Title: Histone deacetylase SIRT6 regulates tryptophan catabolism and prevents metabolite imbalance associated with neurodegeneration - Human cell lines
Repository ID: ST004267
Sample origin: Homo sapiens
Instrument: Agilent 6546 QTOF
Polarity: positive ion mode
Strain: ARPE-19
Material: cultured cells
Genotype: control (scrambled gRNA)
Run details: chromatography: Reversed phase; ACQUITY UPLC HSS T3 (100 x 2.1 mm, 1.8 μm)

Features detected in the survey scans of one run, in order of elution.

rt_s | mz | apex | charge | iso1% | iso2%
597 | 315.177 | 4.0e4 | - | - | -
597 | 594.125 | 3.5e4 | - | - | -
597 | 265.177 | 2.4e4 | - | - | -
597 | 269.135 | 2.0e4 | - | - | -
599 | 163.075 | 1.3e5 | - | - | -
600 | 262.237 | 1.2e5 | - | - | -
600 | 297.167 | 6.9e4 | - | - | -
600 | 221.114 | 2.2e4 | - | - | -
600 | 243.156 | 1.8e4 | - | - | -
605 | 367.132 | 7.6e4 | - | - | -
605 | 542.252 | 3.6e4 | - | - | -
605 | 709.196 | 3.5e4 | - | - | -
609 | 223.141 | 5.2e4 | - | - | -
609 | 201.159 | 4.2e4 | - | - | -
609 | 156.042 | 3.7e4 | - | - | -
611 | 314.232 | 3.3e4 | - | - | -
612 | 379.069 | 8.6e4 | - | - | -
612 | 207.543 | 6.3e4 | - | - | -
612 | 456.179 | 5.9e4 | - | - | -
612 | 216.529 | 5.7e4 | - | - | -
612 | 474.166 | 5.5e4 | - | - | -
612 | 220.067 | 3.6e4 | - | - | -
612 | 482.158 | 3.1e4 | - | - | -
612 | 466.200 | 3.0e4 | - | - | -
612 | 217.527 | 2.6e4 | - | - | -
612 | 293.095 | 1.9e4 | - | - | -
612 | 484.156 | 1.8e4 | - | - | -
620 | 709.196 | 4.7e4 | 1 | 42 | -
620 | 566.134 | 3.6e4 | - | - | -
620 | 386.289 | 3.5e4 | - | - | -
620 | 986.120 | 1.7e4 | - | - | -
621 | 528.236 | 1.1e5 | - | - | -
621 | 296.146 | 5.8e4 | - | - | -
621 | 171.138 | 1.8e4 | - | - | -
622 | 383.251 | 1.3e5 | - | - | -
622 | 226.180 | 1.3e5 | - | - | -
622 | 509.355 | 1.3e5 | - | - | -
622 | 282.146 | 1.1e5 | 1 | 18 | -
622 | 289.248 | 6.7e4 | - | - | -
622 | 193.120 | 2.9e4 | - | - | -
